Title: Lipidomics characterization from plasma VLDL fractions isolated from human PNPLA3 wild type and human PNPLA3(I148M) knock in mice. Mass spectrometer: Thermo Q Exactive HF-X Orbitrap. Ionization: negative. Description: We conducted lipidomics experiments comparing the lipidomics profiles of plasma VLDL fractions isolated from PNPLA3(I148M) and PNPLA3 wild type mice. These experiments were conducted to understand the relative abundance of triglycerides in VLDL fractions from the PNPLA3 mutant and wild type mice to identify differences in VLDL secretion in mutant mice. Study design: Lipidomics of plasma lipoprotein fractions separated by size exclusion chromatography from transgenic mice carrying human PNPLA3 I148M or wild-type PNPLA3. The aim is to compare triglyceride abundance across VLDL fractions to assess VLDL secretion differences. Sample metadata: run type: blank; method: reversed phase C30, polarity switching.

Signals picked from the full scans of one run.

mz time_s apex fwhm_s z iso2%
850.832 1306 9.2e4 11 - -
764.759 1307 1.2e5 9 - -
300.082 1307 1.1e5 10 - -
714.626 1307 9.5e4 10 - -
485.162 1307 9.3e4 12 - -
562.944 1307 8.0e4 8 - -
530.935 1307 6.9e4 5 - -
286.116 1308 1.0e5 9 - -
201.113 1308 9.7e4 23 - -
204.940 1308 7.3e4 5 - -
456.415 1309 1.1e5 9 - -
371.169 1310 1.1e5 10 - -
504.877 1310 8.6e4 4 - -
250.964 1310 1.4e5 19 - -
249.150 1310 1.2e5 16 - -
865.851 1310 9.9e4 8 - -
1265.982 1311 1.4e5 28 - -
294.179 1311 1.3e5 15 - -
443.374 1311 1.2e5 30 - -
367.907 1311 1.2e5 5 - -
522.911 1311 9.6e4 12 - -
497.440 1313 2.0e5 90 - -
727.601 1313 1.7e5 26 - -
1666.960 1313 1.5e5 21 - -
820.823 1313 1.2e5 9 - -
314.109 1313 1.1e5 15 - -
315.082 1313 1.0e5 8 - -
224.891 1314 2.0e5 18 - -
497.459 1314 1.4e5 85 - -
838.948 1314 1.2e5 8 - -
656.887 1315 1.5e5 25 - -
329.159 1316 1.4e5 34 - -
633.621 1316 1.2e5 11 - -
358.087 1317 1.4e5 166 - -
460.892 1317 1.0e5 13 - -
383.353 1318 1.3e5 6 - -
548.883 1318 9.9e4 6 - -
595.594 1318 9.0e4 10 - -
845.871 1318 1.6e5 8 - -
225.897 1318 1.5e5 37 - -
456.898 1318 1.3e5 27 - -
265.148 1318 1.2e5 7 - -
929.964 1318 1.1e5 8 - -
539.468 1318 1.0e5 6 - -
693.680 1319 1.9e5 27 - -
1766.955 1319 1.8e5 37 - -
317.966 1319 1.3e5 13 - -
490.859 1319 1.0e5 6 - -
246.121 1319 9.1e4 9 - -
238.932 1320 1.8e5 91 - -
273.121 1322 1.6e5 21 - -
588.836 1322 1.4e5 39 - -
294.952 1322 1.0e5 16 - -
514.922 1323 1.8e5 41 - -
849.828 1323 1.4e5 14 - -
792.791 1323 1.4e5 75 - -
472.911 1323 1.1e5 46 - -
374.907 1324 1.9e5 32 - -
854.962 1324 1.7e5 39 - -
512.478 1324 1.5e5 76 - -
584.841 1324 1.4e5 15 - -
666.652 1324 1.1e5 4 - -
247.795 1324 1.1e5 15 - -
471.944 1324 9.0e4 9 - -
353.955 1325 1.9e5 26 - -
715.615 1325 1.5e5 28 - -
1012.875 1326 1.6e5 11 - -
734.749 1326 1.5e5 46 - -
710.648 1326 1.3e5 5 - -
748.765 1326 1.2e5 9 - -
443.373 1326 1.0e5 6 - -
229.038 1326 1.6e5 22 - -
250.160 1326 1.4e5 27 - -
757.647 1326 1.1e5 8 - -
301.525 1326 1.0e5 20 - -
1866.946 1326 9.9e4 8 - -
384.084 1328 1.5e5 12 - -
623.626 1328 1.1e5 15 - -
525.452 1329 1.6e5 67 - -
492.857 1329 1.6e5 53 - -
249.220 1329 1.3e5 6 - -
204.940 1329 7.8e4 7 - -
586.838 1330 1.7e5 42 - -
609.564 1331 1.4e5 14 - -
386.130 1331 1.4e5 6 - -
582.537 1331 1.0e5 14 - -
508.894 1332 1.4e5 26 - -
681.670 1333 1.2e5 11 - -
1126.006 1333 1.1e5 6 - -
313.047 1333 1.6e5 37 - -
1098.978 1333 1.4e5 19 - -
666.652 1333 1.4e5 12 - -
378.919 1333 1.4e5 11 - -
414.125 1333 1.3e5 22 - -
527.445 1333 1.3e5 12 - -
1069.942 1333 1.0e5 9 - -
239.129 1333 7.5e4 8 - -
280.090 1334 2.1e5 78 - -
355.087 1334 1.8e5 65 - -
847.850 1334 1.8e5 92 - -
809.787 1334 1.6e5 11 - -
1154.038 1334 1.4e5 18 - -
948.941 1334 1.0e5 5 - -
737.583 1335 2.1e5 16 - -
706.718 1335 1.8e5 142 - -
236.930 1335 1.6e5 21 - -
748.765 1335 1.6e5 23 - -
875.882 1335 1.6e5 29 1 -
470.913 1335 1.4e5 12 - -
497.422 1335 1.4e5 6 - -
300.976 1335 1.2e5 7 - -
247.094 1335 1.2e5 6 - -
426.404 1336 1.4e5 27 - -
367.907 1336 1.0e5 10 - -
1265.981 1336 9.3e4 5 - -
540.509 1337 1.7e5 49 - -
362.876 1337 1.3e5 26 - -
486.952 1337 1.3e5 19 - -
556.872 1337 1.2e5 18 - -
439.890 1337 1.1e5 19 - -
764.760 1338 1.8e5 33 - -
542.856 1338 1.6e5 31 - -
287.070 1338 1.4e5 22 - -
247.795 1338 1.3e5 8 - -
494.853 1338 1.2e5 34 - -
201.113 1338 9.3e4 8 - -
286.027 1339 1.2e5 10 - -
790.812 1339 8.3e4 7 - -
237.076 1340 1.9e5 87 - -
315.082 1340 1.3e5 9 - -
504.877 1340 1.3e5 11 - -
943.982 1340 1.3e5 11 - -
442.895 1340 1.2e5 22 - -
508.869 1340 1.2e5 12 - -
727.650 1341 1.8e5 32 - -
762.780 1341 1.4e5 12 - -
850.832 1341 1.3e5 31 - -
490.859 1341 1.3e5 8 - -
822.800 1341 1.1e5 11 - -
248.829 1341 1.7e5 71 - -
484.446 1341 1.6e5 17 - -
456.898 1341 1.4e5 28 - -
554.506 1341 1.3e5 10 - -
905.891 1341 1.2e5 5 - -
1012.877 1341 1.1e5 8 - -
232.932 1342 1.9e5 33 - -
1126.004 1342 1.5e5 8 - -
1666.961 1342 1.4e5 27 - -
820.824 1342 1.3e5 18 - -
317.966 1342 1.2e5 15 - -
739.713 1342 1.1e5 6 - -
204.970 1343 1.5e5 48 - -
527.445 1343 1.3e5 8 - -
262.990 1344 1.4e5 12 - -
458.895 1344 1.4e5 40 - -
229.038 1344 1.4e5 23 - -
586.839 1345 2.0e5 24 - -
521.915 1345 1.8e5 35 - -
358.087 1345 1.4e5 37 - -
384.084 1345 1.3e5 3 - -
553.483 1345 1.2e5 17 - -
229.938 1345 9.6e4 7 - -
540.859 1346 2.1e5 88 - -
218.078 1347 1.6e5 70 - -
273.121 1347 1.5e5 29 - -
1365.976 1348 1.9e5 34 - -
269.140 1348 1.3e5 13 - -
286.116 1348 1.2e5 32 - -
277.145 1348 7.8e4 16 - -
353.955 1348 1.8e5 6 - -
757.647 1348 1.5e5 15 - -
522.911 1348 1.5e5 56 - -
244.107 1348 1.3e5 40 - -
694.683 1348 1.2e5 8 - -
929.966 1349 1.9e5 31 - -
393.130 1349 8.9e4 8 - -
972.014 1350 1.7e5 11 - -
584.842 1350 1.4e5 10 - -
229.916 1350 8.9e4 6 - -
656.887 1351 1.8e5 54 - -
294.951 1351 1.0e5 6 - -
1127.008 1352 1.7e5 26 - -
414.125 1352 1.7e5 126 - -
763.606 1352 1.7e5 9 - -
744.600 1352 1.6e5 67 - -
1000.045 1352 1.3e5 11 - -
399.960 1353 1.9e5 66 - -
776.796 1353 1.5e5 23 - -
249.119 1353 1.3e5 30 - -
294.180 1354 1.8e5 46 - -
794.769 1354 1.8e5 27 - -
527.445 1354 1.6e5 18 - -
201.113 1354 1.4e5 11 - -
247.795 1354 1.3e5 10 - -
903.913 1354 1.1e5 11 - -
558.501 1354 8.1e4 7 - -
1155.039 1355 1.6e5 32 - -
957.997 1355 1.6e5 11 - -
609.587 1355 1.5e5 29 - -
490.859 1355 1.4e5 28 - -
